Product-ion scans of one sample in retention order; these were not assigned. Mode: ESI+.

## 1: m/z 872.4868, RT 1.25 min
- MAJOR, >25%: 373.1679 421.1373 452.3446 482.2609
- MODERATE, 5-25%: 121.0385 156.0797 243.1555 244.1188 272.1148 292.0892 325.2383 355.1578 374.1727 403.1276 422.1392 453.3487 483.2680 530.2308 531.2300
- MINOR, <5%: 211.1281 356.1618 553.3893

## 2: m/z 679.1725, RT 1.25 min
- MAJOR, >25%: 184.0232 200.0211 201.0517 211.0361 239.0333 248.1131 276.1109 400.0526 621.1384 623.1324
- MODERATE, 5-25%: 121.0753 150.0684 193.0264 211.9821 357.0951 383.0792 401.0876 402.0500 403.2168 439.1105 585.1601 622.1376

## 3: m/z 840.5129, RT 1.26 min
- MAJOR, >25%: 840.5145
- MODERATE, 5-25%: 140.0832 171.9852 182.0077 200.0204 200.1092 209.0124 353.0180 521.0172 552.1456 579.0610 778.1877 796.4852
- MINOR, <5%: 158.0950 182.0989 393.2305 580.0641 720.1444 742.2149 780.1705 797.4899 838.2131

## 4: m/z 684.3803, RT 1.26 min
- MAJOR, >25%: 150.0683 248.1138 276.1106 403.2167
- MODERATE, 5-25%: 99.0150 156.0788 164.0859 201.0502 249.1177 277.1143 404.2193 530.3195 531.3230 623.1336
- MINOR, <5%: 121.0759 151.0721 184.0233

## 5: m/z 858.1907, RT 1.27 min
- MAJOR, >25%: 762.1917 763.1945 764.1887 822.2133 823.2167 824.2118 858.1911
- MODERATE, 5-25%: 410.0759 470.1319 581.0754 765.1909 798.1739 800.1674 825.2166 856.5085
- MINOR, <5%: 140.0826 200.0190 337.2063 375.0916 583.0702 799.1720 801.1649

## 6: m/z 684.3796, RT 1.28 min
- MAJOR, >25%: 248.1136 276.1104 403.2167
- MODERATE, 5-25%: 99.0148 150.0683 156.0799 164.0861 249.1180 277.1133 404.2199 530.3203 531.3237
- MINOR, <5%: 128.0817 224.1485 446.2971

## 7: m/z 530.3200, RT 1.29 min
- MAJOR, >25%: 164.0854 248.1137 276.1106
- MODERATE, 5-25%: 99.0144 121.0374 150.0682 224.1481 249.1160 277.1134 403.2154 406.2113
- MINOR, <5%: 105.0410 165.0875 190.0678 250.1218 404.2206

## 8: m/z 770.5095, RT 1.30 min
- MAJOR, >25%: 363.2565 542.3569 752.4973 753.5015 770.5088
- MODERATE, 5-25%: 134.0718 140.0829 193.1510 211.1631 229.1391 239.1603 257.1367 335.2615 353.2358 364.2593 369.2094 400.2540 524.3483 543.3602 619.4061 620.4102 754.5050

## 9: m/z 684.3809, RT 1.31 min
- MAJOR, >25%: 164.0852 248.1138 276.1104 403.2164 530.3200
- MODERATE, 5-25%: 150.0688 156.0793 249.1167 277.1133 404.2190 531.3232 681.1964 682.2001
- MINOR, <5%: 99.0148 201.0507 224.1485 446.2973 599.2303

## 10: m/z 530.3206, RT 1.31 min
- MAJOR, >25%: 164.0858 248.1138 276.1106
- MODERATE, 5-25%: 165.0885 249.1173 277.1132 403.2142 404.2233 406.2110
- MINOR, <5%: 100.0816 105.0420 121.0377 128.0814 150.0670 156.0795 224.1512

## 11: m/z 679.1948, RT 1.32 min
- MAJOR, >25%: 248.1141 276.1105 599.2321 643.2242 679.2005
- MODERATE, 5-25%: 164.0855 184.0234 201.0506 211.0366 400.0507 401.0877 403.2173 530.3218 541.1907 585.1627 600.2338 601.2327 621.1350 623.1340 644.2276 645.2206
- MINOR, <5%: 542.1934

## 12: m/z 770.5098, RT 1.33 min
- MAJOR, >25%: 363.2572 619.4066 752.4985 753.5002 770.5081
- MODERATE, 5-25%: 134.0718 140.0830 193.1512 211.1638 229.1385 239.1613 257.1362 335.2592 353.2355 364.2608 369.2121 400.2551 524.3454 542.3570 543.3591 620.4088 754.5035

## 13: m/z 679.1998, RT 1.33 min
- MAJOR, >25%: 248.1143 276.1104 599.2339 643.2243 679.2004
- MODERATE, 5-25%: 164.0852 201.0517 403.2168 530.3215 541.1913 600.2365 644.2233
- MINOR, <5%: 184.0234 211.0360 400.0514 401.0896 401.1456 431.1101 601.2312 621.1389 635.2114 645.2285

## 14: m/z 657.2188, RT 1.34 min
- MAJOR, >25%: 198.0402 200.0202 211.0365 215.0679 239.0327
- MODERATE, 5-25%: 86.0651 123.0905 129.9701 159.0724 180.0277 182.0072 193.0237 199.0432 212.0384 216.0717 240.0355 415.1401 419.1708 435.1101 443.1365 453.1215 657.2166

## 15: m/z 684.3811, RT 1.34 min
- MAJOR, >25%: 164.0856 248.1141 276.1107 403.2165 681.1983
- MODERATE, 5-25%: 156.0803 249.1173 277.1143 404.2201 530.3198 531.3239 599.2310 601.2355 643.2260 682.2013
- MINOR, <5%: 128.0816 446.2953 600.2354 644.2284 645.2237

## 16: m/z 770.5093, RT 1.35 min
- MAJOR, >25%: 239.1609 363.2571 542.3583 619.4059 752.4980 753.5007 770.5088
- MODERATE, 5-25%: 134.0718 140.0824 193.1516 211.1627 229.1393 257.1358 335.2607 353.2372 364.2589 369.2089 400.2533 524.3461 543.3594 620.4093 754.5038

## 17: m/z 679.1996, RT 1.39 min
- MAJOR, >25%: 599.2343 643.2242 677.1855 679.1982
- MODERATE, 5-25%: 201.0508 248.1155 276.1093 403.2173 431.1129 541.1890 600.2355 633.1929 634.1989 635.1956 644.2275
- MINOR, <5%: 164.0853 184.0231 211.0370 401.1436 530.3218 542.1945 645.2273

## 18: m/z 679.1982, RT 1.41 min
- MAJOR, >25%: 599.2339 633.1935 643.2229 677.1841 679.1956
- MODERATE, 5-25%: 248.1142 276.1105 431.1133 541.1895 575.1508 600.2372 601.2357 634.1944 635.1964 644.2239
- MINOR, <5%: 211.0372 325.1363 403.2185 435.1076 576.1584 577.1454 645.2191

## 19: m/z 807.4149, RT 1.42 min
- MAJOR, >25%: 164.0854 192.0830 220.0799 461.2179 517.2465 616.3173 807.4173
- MODERATE, 5-25%: 134.0722 165.0892 233.1117 238.1653 326.1445 352.1454 379.1372 425.2139 429.2650 443.2073 462.2209 499.2381 518.2470 598.3022 617.3212

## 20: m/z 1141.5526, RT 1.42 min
- MAJOR, >25%: 1113.5566 1141.5531
- MODERATE, 5-25%: 679.1897 765.3751 793.3649 1114.5608 1115.5598
- MINOR, <5%: 252.1201 295.1675 321.1827 337.2076 349.1738 418.2364 663.3320 668.3235 677.1932 766.3769 794.3696 890.4283 1016.5215 1044.4989 1045.5078

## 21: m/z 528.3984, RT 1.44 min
- MAJOR, >25%: 86.0652 156.1158 200.1464 228.1435
- MODERATE, 5-25%: 201.1501 227.0681 229.1468
- MINOR, <5%: 157.1200 283.0986 301.2372 404.2339

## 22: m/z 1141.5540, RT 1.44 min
- MAJOR, >25%: 1113.5538 1141.5519
- MODERATE, 5-25%: 349.1802 677.1815 765.3719 793.3691 794.3748 1044.4987 1114.5541 1115.5582
- MINOR, <5%: 295.1640 321.1893 337.2079 636.2896 663.3293 668.3135 679.1934 696.3170 766.3831 890.4203 919.4547 1016.5031

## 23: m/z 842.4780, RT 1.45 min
- MAJOR, >25%: 199.1259 343.1574 357.1734 470.2610 518.2303 808.2349 809.2357 810.2339
- MODERATE, 5-25%: 272.1158 325.2394 344.1584 358.1764 391.1266 405.1414 438.3249 452.3433 471.2637 519.2325 523.3834 581.0771 811.2338 842.4890

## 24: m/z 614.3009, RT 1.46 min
- MAJOR, >25%: 216.0851
- MODERATE, 5-25%: 86.0652 134.0722 206.1005 212.0683 217.0885 234.0967 244.1185 268.0977 312.1702 325.1599 399.1992
- MINOR, <5%: 111.0526

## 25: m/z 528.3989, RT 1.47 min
- MAJOR, >25%: 86.0651 156.1162 200.1465 228.1435
- MODERATE, 5-25%: 201.1492 227.0694 229.1476
- MINOR, <5%: 283.1004 301.2375

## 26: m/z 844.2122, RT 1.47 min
- MAJOR, >25%: 808.2339 809.2380 810.2335 844.2108
- MODERATE, 5-25%: 199.1257 272.1158 343.1569 357.1733 391.1266 405.1437 470.2611 471.2641 518.2294 581.0788 811.2369 841.4032
- MINOR, <5%: 325.2398 438.3289 523.3832 812.2320 842.4053 842.4931

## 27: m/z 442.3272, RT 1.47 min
- MAJOR, >25%: 281.1415 337.2070
- MODERATE, 5-25%: 282.1445 338.2106

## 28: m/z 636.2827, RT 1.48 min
- MAJOR, >25%: 636.2829
- MODERATE, 5-25%: 239.0745 352.1661 634.4048
- MINOR, <5%: 134.0723 156.0793 210.1308 232.1138 240.0779 307.1273 309.1626 317.1782 353.1661 376.1248 390.1010 421.1827 479.2702 480.2755 508.1993 530.2008 531.2074 533.2180

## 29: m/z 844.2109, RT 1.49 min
- MAJOR, >25%: 808.2352 809.2369 810.2329 844.2106
- MODERATE, 5-25%: 199.1260 343.1568 357.1730 470.2617 518.2290 581.0790 811.2375 841.4028
- MINOR, <5%: 272.1154 358.1759 391.1239 405.1412 438.3293 471.2629 583.0748 764.2424 812.2336 842.4906

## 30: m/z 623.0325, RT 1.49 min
- MAJOR, >25%: 477.9856 540.0044 558.0161 623.0320
- MODERATE, 5-25%: 289.9308 331.9438 351.9505 393.9636 413.9704 415.9672 455.9828 457.9806 475.9903 541.0068
- MINOR, <5%: 353.9464

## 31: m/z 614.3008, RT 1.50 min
- MAJOR, >25%: 216.0854
- MODERATE, 5-25%: 134.0721 199.0781 206.1001 212.0685 217.0881 234.0967 244.1195 268.0982 312.1701 325.1598 399.1991
- MINOR, <5%: 84.9973 171.0805

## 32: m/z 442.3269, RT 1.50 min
- MAJOR, >25%: 281.1415 337.2072
- MODERATE, 5-25%: 282.1451 338.2121
- MINOR, <5%: 299.1519

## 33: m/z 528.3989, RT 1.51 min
- MAJOR, >25%: 86.0653 156.1160 200.1463 228.1438
- MODERATE, 5-25%: 201.1503 227.0690 229.1465
- MINOR, <5%: 157.1185 283.1003 301.2396 404.2367

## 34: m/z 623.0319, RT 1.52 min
- MAJOR, >25%: 477.9856 540.0036 558.0142 623.0316
- MODERATE, 5-25%: 289.9311 331.9435 351.9515 393.9640 413.9714 415.9678 455.9838 457.9787 475.9904 541.0063
- MINOR, <5%: 269.9236 287.9366 290.9162 333.9398 353.9468 395.9605 478.9821 559.0170

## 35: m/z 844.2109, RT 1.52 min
- MAJOR, >25%: 808.2336 809.2386 810.2327 844.2117
- MODERATE, 5-25%: 199.1258 343.1575 357.1732 391.1261 405.1406 438.3288 470.2606 518.2281 581.0784 811.2343 812.2312 841.4026 842.4902
- MINOR, <5%: 272.1158 358.1771 471.2625 523.3850 842.4062

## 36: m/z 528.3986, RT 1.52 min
- MAJOR, >25%: 86.0649 156.1160 200.1464 228.1434
- MODERATE, 5-25%: 87.0681 201.1488 229.1458
- MINOR, <5%: 157.1197 301.2356 406.2523

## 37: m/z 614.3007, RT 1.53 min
- MAJOR, >25%: 216.0851
- MODERATE, 5-25%: 134.0716 199.0776 206.1006 212.0680 217.0888 234.0968 244.1178 312.1695 325.1588 399.1996
- MINOR, <5%: 86.0661 111.0529 171.0815 268.0999

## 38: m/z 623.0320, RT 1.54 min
- MAJOR, >25%: 477.9854 540.0039 558.0145 623.0316
- MODERATE, 5-25%: 289.9300 331.9444 351.9513 393.9639 413.9720 415.9662 455.9832 457.9793 475.9902 541.0051
- MINOR, <5%: 269.9243 287.9363 290.9164 329.9482 353.9455 373.9581 559.0156

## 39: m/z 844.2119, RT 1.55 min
- MAJOR, >25%: 808.2339 809.2382 810.2314 844.2109
- MODERATE, 5-25%: 199.1255 343.1554 357.1722 470.2607 581.0792 811.2351 842.4932
- MINOR, <5%: 272.1176 405.1406 438.3300 518.2308 764.2444 812.2312 840.5079 841.4045 842.4074

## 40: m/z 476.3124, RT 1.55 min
- MAJOR, >25%: 281.1416 337.2072
- MODERATE, 5-25%: 282.1443 338.2102
- MINOR, <5%: 299.1537

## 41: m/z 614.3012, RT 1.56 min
- MAJOR, >25%: 216.0851
- MODERATE, 5-25%: 199.0790 206.0995 212.0675 217.0878 234.0966 244.1180 312.1694 325.1589 399.1994
- MINOR, <5%: 84.9973 86.0646 134.0709 156.1159 171.0816 172.0901 268.0979 275.1031

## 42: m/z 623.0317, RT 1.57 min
- MAJOR, >25%: 477.9859 540.0046 558.0157 623.0316
- MODERATE, 5-25%: 289.9313 331.9439 351.9516 393.9639 413.9710 415.9669 455.9830 475.9897 541.0065
- MINOR, <5%: 291.9290 333.9390 353.9479 373.9573 457.9778

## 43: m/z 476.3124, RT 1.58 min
- MAJOR, >25%: 281.1416 337.2072
- MODERATE, 5-25%: 282.1452 338.2112

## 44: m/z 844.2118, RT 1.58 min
- MAJOR, >25%: 808.2344 809.2369 810.2335 844.2109
- MODERATE, 5-25%: 357.1720 405.1411 470.2607 581.0768 811.2320 840.5081 841.5076 842.4942
- MINOR, <5%: 199.1253 272.1139 343.1574 358.1767 438.3279 583.0770 764.2409 812.2355 841.4036 842.4066

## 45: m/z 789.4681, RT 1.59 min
- MAJOR, >25%: 134.0720 212.1114 229.1385 771.4542 772.4599 789.4656
- MODERATE, 5-25%: 126.0291 132.0763 144.0423 180.0827 230.1224 240.1085 259.1322 373.2056 513.3148 584.3566 610.3698 611.3739 628.3799 638.3668 639.3677 773.4610

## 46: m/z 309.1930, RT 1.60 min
- MAJOR, >25%: 235.1152 250.2031 268.2144
- MODERATE, 5-25%: 81.0377 83.0535 93.0387 95.0550 98.0698 107.0583 109.0725 121.0345 121.0743 123.0550 135.0895 145.0788 165.0680 182.1348 251.2045 269.2171 292.2137 293.1993 307.1469

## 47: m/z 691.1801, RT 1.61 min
- MAJOR, >25%: 198.0401 211.0364 215.0680 239.0336 453.1252
- MODERATE, 5-25%: 86.0652 121.0749 180.0280 182.0074 193.0248 199.0415 200.0200 212.0396 216.0710 238.0496 417.1553 435.1107 449.1022 454.1264 455.1287 477.0966 691.1786

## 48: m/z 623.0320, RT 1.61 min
- MAJOR, >25%: 477.9854 540.0039 558.0153 623.0316
- MODERATE, 5-25%: 289.9321 331.9443 351.9514 393.9641 413.9716 415.9670 455.9834 475.9911 541.0067
- MINOR, <5%: 457.9782

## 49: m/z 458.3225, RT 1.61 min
- MAJOR, >25%: 281.1417 323.1908 337.2070 338.2145 339.2181
- MODERATE, 5-25%: 161.0742 174.0834 282.1450 324.1945
- MINOR, <5%: 175.0896 297.1362 340.2206

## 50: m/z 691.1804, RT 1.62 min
- MAJOR, >25%: 198.0402 200.0198 211.0365 215.0680 239.0336 453.1243
- MODERATE, 5-25%: 86.0654 121.0750 129.9704 180.0278 182.0076 193.0245 199.0427 212.0393 216.0708 238.0495 435.1103 449.1011 454.1280 455.1279 477.0979 691.1802

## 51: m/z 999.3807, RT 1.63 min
- MAJOR, >25%: 677.1856 713.1624 714.1658 715.1603
- MODERATE, 5-25%: 678.1888 679.1837 716.1631 717.1581
- MINOR, <5%: 680.1863

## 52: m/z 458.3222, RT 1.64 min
- MAJOR, >25%: 281.1414 323.1912 337.2068 338.2148 339.2181
- MODERATE, 5-25%: 161.0744 174.0835 175.0904 282.1459 324.1948
- MINOR, <5%: 297.1376 340.2215

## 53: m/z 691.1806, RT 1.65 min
- MAJOR, >25%: 198.0401 200.0198 211.0363 215.0679 239.0333
- MODERATE, 5-25%: 86.0651 121.0748 129.9705 180.0278 182.0075 193.0247 199.0423 212.0393 216.0709 238.0491 435.1105 449.1014 453.1245 454.1270 455.1288 477.0969 691.1798

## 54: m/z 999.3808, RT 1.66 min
- MAJOR, >25%: 677.1855 713.1624 714.1656 715.1599
- MODERATE, 5-25%: 678.1887 679.1840 716.1628 717.1584
- MINOR, <5%: 680.1866

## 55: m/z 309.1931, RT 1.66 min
- MAJOR, >25%: 235.1148 250.2026 268.2149
- MODERATE, 5-25%: 81.0378 95.0552 98.0660 121.0749 168.1164 212.1472 233.1735 236.1173 251.2029 257.0935 269.2177 307.1473
- MINOR, <5%: 105.0411 107.0575 135.0941 182.1350 194.1388 275.1028 293.2027

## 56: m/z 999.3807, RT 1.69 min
- MAJOR, >25%: 677.1854 713.1625 714.1653 715.1601
- MODERATE, 5-25%: 678.1890 679.1837 716.1628 717.1580
- MINOR, <5%: 680.1859 718.1599

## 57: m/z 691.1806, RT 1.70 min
- MAJOR, >25%: 198.0402 200.0198 211.0365 215.0680 239.0336
- MODERATE, 5-25%: 86.0651 121.0748 129.9704 180.0277 182.0076 193.0249 199.0420 212.0399 216.0710 435.1106 449.1021 451.0998 453.1247 454.1290 455.1287 477.0982 691.1794

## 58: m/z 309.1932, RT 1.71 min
- MAJOR, >25%: 235.1143 250.2026 268.2144
- MODERATE, 5-25%: 81.0382 91.0238 93.0401 95.0559 105.0423 107.0572 121.0743 149.0712 168.1169 182.1337 194.1324 233.1752 236.1184 251.2054 257.0920 269.2166 292.2159 293.2005 307.1477

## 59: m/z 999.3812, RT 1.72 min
- MAJOR, >25%: 677.1854 713.1621 714.1656 715.1600
- MODERATE, 5-25%: 678.1880 679.1840 716.1630 717.1584
- MINOR, <5%: 680.1850 718.1583

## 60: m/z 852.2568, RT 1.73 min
- MAJOR, >25%: 790.2225 792.2357 793.2384 794.2362 850.2443 852.2582
- MODERATE, 5-25%: 200.0196 376.1122 674.1768 675.1774 756.2628 757.2659 791.2261 795.2393
- MINOR, <5%: 171.9855 182.0073 353.0190 403.1231 410.0743 674.6782 675.6764 816.2842

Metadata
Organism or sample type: Lyngbya sp.
Mass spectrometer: impact HD
Study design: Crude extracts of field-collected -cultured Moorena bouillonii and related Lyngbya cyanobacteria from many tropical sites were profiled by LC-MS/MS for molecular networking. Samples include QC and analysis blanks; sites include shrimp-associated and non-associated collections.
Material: cyanobacterial biomass
Setting: Puerto Rico
Extract: dichloromethane-methanol (2:1)
Study: Moorena bouillonii extracts
Keywords: Cyanobacterium, Moorena bouillonii
